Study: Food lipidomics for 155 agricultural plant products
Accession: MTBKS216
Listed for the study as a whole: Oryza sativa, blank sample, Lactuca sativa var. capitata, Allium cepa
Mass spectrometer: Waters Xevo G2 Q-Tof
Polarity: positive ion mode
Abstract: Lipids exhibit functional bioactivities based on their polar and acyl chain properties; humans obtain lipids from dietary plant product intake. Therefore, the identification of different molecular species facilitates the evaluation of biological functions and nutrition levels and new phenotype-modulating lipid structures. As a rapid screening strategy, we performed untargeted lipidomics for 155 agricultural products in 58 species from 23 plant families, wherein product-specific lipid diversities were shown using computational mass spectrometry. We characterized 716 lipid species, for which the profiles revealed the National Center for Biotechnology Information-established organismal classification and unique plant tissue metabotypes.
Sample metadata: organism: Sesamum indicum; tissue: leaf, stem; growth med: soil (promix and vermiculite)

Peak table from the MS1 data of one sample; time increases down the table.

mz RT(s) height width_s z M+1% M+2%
690.5178 356 5.0e2 22 - - -
669.6336 356 3.8e2 11 - - -
763.5984 356 3.4e2 8 - - -
425.2920 358 1.3e3 15 - - -
170.1307 358 8.2e2 15 - - -
778.5181 358 6.1e2 13 - - -
535.5103 358 5.5e2 17 - - -
575.4962 358 4.8e2 23 - - -
779.5551 358 2.9e2 13 - - -
780.5425 359 8.7e2 7 - - -
426.3014 359 3.2e2 15 - - -
679.6053 361 1.1e3 8 - - -
823.6349 361 9.1e2 9 - - -
688.4867 361 6.6e2 13 - - -
424.7922 361 6.2e2 9 - - -
801.6531 361 6.0e2 9 - - -
1002.8069 361 3.8e2 12 - - -
1429.8853 361 3.5e2 30 - - -
749.6195 362 1.5e3 6 - - -
1100.7942 362 1.3e3 6 - - -
765.6185 362 9.6e2 8 - - -
759.5825 362 8.7e2 12 - - -
766.6358 362 6.0e2 9 - - -
363.2695 362 5.8e2 6 - - -
563.5429 362 3.9e2 17 - - -
592.5213 362 3.3e2 9 - - -
171.1512 362 3.1e2 21 - - -
883.7109 364 6.6e2 9 - - -
1002.7599 364 6.5e2 11 - - -
850.6158 364 3.8e2 13 - - -
873.8959 365 1.5e3 10 - - -
871.2111 365 7.5e2 14 - - -
190.9599 365 4.3e2 14 - - -
593.2725 366 1.5e3 17 - - -
870.5905 366 1.2e3 11 - - -
873.1649 366 8.2e2 7 - - -
872.2086 368 1.3e3 9 - - -
1055.7905 368 1.1e3 7 - - -
594.2859 368 5.9e2 10 - - -
815.6383 368 3.6e2 11 - - -
874.0114 368 3.6e2 7 - - -
689.4926 368 3.4e2 24 - - -
786.6057 369 8.1e2 10 - - -
149.0232 369 4.6e2 24 - - -
838.6621 372 6.2e2 8 - - -
882.7084 372 5.7e2 20 - - -
812.6125 372 4.7e2 13 - - -
1048.7940 374 8.9e2 12 1 55 -
579.4509 374 8.4e2 13 - - -
868.6944 374 6.4e2 12 - - -
823.6801 374 5.1e2 13 - - -
761.5920 374 4.3e2 23 - - -
757.5367 374 3.8e2 18 - - -
688.4773 374 3.1e2 18 - - -
894.5517 376 1.1e3 27 1 26 -
691.5028 376 6.8e2 13 - - -
593.5479 376 6.3e2 12 - - -
1443.9336 376 4.8e2 9 - - -
427.3121 378 8.7e2 13 - - -
188.9585 378 6.7e2 67 - - -
874.4442 378 4.8e2 16 - - -
1490.8949 378 3.9e2 10 - - -
808.5559 378 3.7e2 18 - - -
716.5364 378 3.5e2 23 - - -
872.3939 379 1.5e3 13 - - -
425.7979 379 7.4e2 13 - - -
610.5738 379 6.2e2 10 - - -
690.5213 379 5.9e2 13 - - -
714.5064 379 5.8e2 18 - - -
690.4954 379 5.0e2 28 - - -
654.4400 379 4.2e2 6 - - -
840.6580 379 3.5e2 10 - - -
798.6492 381 8.3e2 12 - - -
147.9314 381 6.0e2 20 - - -
430.3859 381 6.0e2 7 - - -
734.6624 381 5.6e2 8 - - -
594.5512 381 5.5e2 14 1 46 -
845.6768 381 4.4e2 8 - - -
203.1794 381 2.9e2 16 - - -
553.3671 383 6.1e2 10 - - -
914.7326 383 4.6e2 7 - - -
888.5618 383 3.2e2 8 - - -
111.0893 383 3.0e2 13 - - -
648.6033 384 1.3e3 7 - - -
551.4280 384 7.0e2 25 - - -
996.7725 384 4.8e2 8 - - -
111.0940 384 4.3e2 8 - - -
177.1658 384 2.9e2 5 - - -
1056.8151 385 1.2e3 6 - - -
461.3823 385 8.4e2 9 - - -
165.1298 385 4.5e2 9 - - -
716.5124 385 4.5e2 6 - - -
427.3795 385 3.6e2 9 - - -
426.3063 385 3.3e2 6 - - -
712.4904 385 3.2e2 11 - - -
563.5412 386 1.1e3 14 - - -
149.9318 386 7.1e2 18 - - -
784.5423 386 6.9e2 11 - - -
551.4188 386 6.3e2 6 - - -
839.6499 386 5.4e2 5 - - -
786.6708 386 4.4e2 6 - - -
580.5732 386 3.6e2 26 - - -
868.6905 386 3.5e2 4 - - -
557.4431 386 3.4e2 5 - - -
760.5765 387 1.0e3 14 - - -
828.6268 387 5.2e2 12 - - -
812.7015 387 3.0e2 9 - - -
874.5724 388 1.4e3 9 - - -
581.4675 388 1.0e3 3 - - -
785.5854 388 4.9e2 10 - - -
674.5465 388 3.9e2 4 - - -
910.7436 388 3.5e2 18 - - -
688.5013 388 3.0e2 6 - - -
695.6365 389 6.6e2 7 - - -
851.6802 389 4.4e2 8 - - -
946.7790 389 3.4e2 7 - - -
582.4715 390 8.5e2 10 - - -
751.6312 390 6.3e2 9 - - -
826.7128 390 6.2e2 5 - - -
875.5303 390 6.2e2 5 - - -
1050.8187 390 5.8e2 9 - - -
690.5037 390 5.7e2 7 - - -
778.5263 390 5.3e2 11 - - -
581.4317 390 5.1e2 7 1 49 -
409.3748 390 5.1e2 11 - - -
171.1530 390 4.2e2 7 - - -
844.5466 390 3.9e2 6 - - -
545.5244 390 3.3e2 7 - - -
1446.9895 390 3.1e2 6 - - -
887.5657 390 3.0e2 5 - - -
1467.9191 390 3.0e2 6 - - -
1489.8959 390 4.2e2 4 1 83 -
646.6053 390 4.2e2 6 - - -
814.6062 390 3.7e2 6 - - -
763.6141 390 3.4e2 9 - - -
843.5315 390 3.0e2 7 - - -
1446.9409 391 7.6e2 7 1 40 -
111.0933 391 6.6e2 14 - - -
953.7899 391 5.9e2 5 - - -
765.6153 391 4.4e2 10 - - -
171.1470 391 4.1e2 8 - - -
183.1513 391 3.8e2 4 - - -
702.6344 391 3.7e2 7 - - -
874.5083 391 3.2e2 6 - - -
413.7998 392 1.1e3 11 - - -
884.7089 392 1.1e3 6 1 69 25
748.6047 392 9.2e2 3 - - -
784.5838 392 8.1e2 16 - - -
782.5728 392 7.1e2 20 - - -
917.5818 392 6.6e2 4 - - -
169.1355 392 6.5e2 33 - - -
772.2771 392 4.9e2 6 - - -
898.7325 392 4.1e2 3 - - -
912.7619 392 3.3e2 10 - - -
759.5933 392 3.3e2 8 - - -
766.6343 392 3.2e2 12 - - -
568.4607 392 2.9e2 8 - - -
893.5369 393 1.4e3 5 1 46 -
758.5551 393 1.0e3 8 - - -
844.6617 393 8.9e2 3 - - -
873.6983 393 8.2e2 4 - - -
757.5572 393 7.2e2 9 - - -
821.6492 393 7.2e2 7 1 48 -
430.3729 393 6.6e2 10 - - -
909.5276 393 5.3e2 5 - - -
688.4828 393 4.3e2 6 - - -
908.5300 393 4.2e2 16 - - -
907.5290 393 3.9e2 5 - - -
773.2643 393 3.6e2 5 - - -
151.1226 393 3.5e2 7 - - -
592.5757 393 3.3e2 3 - - -
894.7006 393 3.2e2 7 - - -
874.7298 394 9.2e2 4 - - -
606.5853 394 8.2e2 8 - - -
897.6967 394 6.7e2 8 - - -
825.6908 394 5.3e2 8 - - -
425.3738 394 2.9e2 5 - - -
749.5899 394 1.4e3 6 - - -
780.5461 394 7.9e2 8 - - -
426.8118 394 4.3e2 7 - - -
188.9625 394 4.3e2 15 - - -
823.6682 394 4.0e2 6 - - -
563.5566 394 2.9e2 3 - - -
114.0910 394 2.9e2 10 - - -
747.5978 395 6.1e2 8 - - -
696.4813 395 3.9e2 11 - - -
897.7379 395 3.6e2 6 - - -
850.6029 395 3.4e2 3 - - -
873.7339 396 1.2e3 9 - - -
844.6840 396 1.1e3 5 - - -
857.6608 396 9.7e2 3 - - -
896.7219 396 7.2e2 9 - - -
587.5741 396 4.7e2 8 - - -
830.6591 396 3.0e2 8 - - -
413.8067 396 6.0e2 9 - - -
784.5311 396 6.0e2 5 - - -
118.0877 396 3.2e2 13 - - -
188.9583 397 8.7e2 7 - - -
1032.8042 397 8.3e2 6 1 63 68
874.5340 397 5.9e2 6 - - -
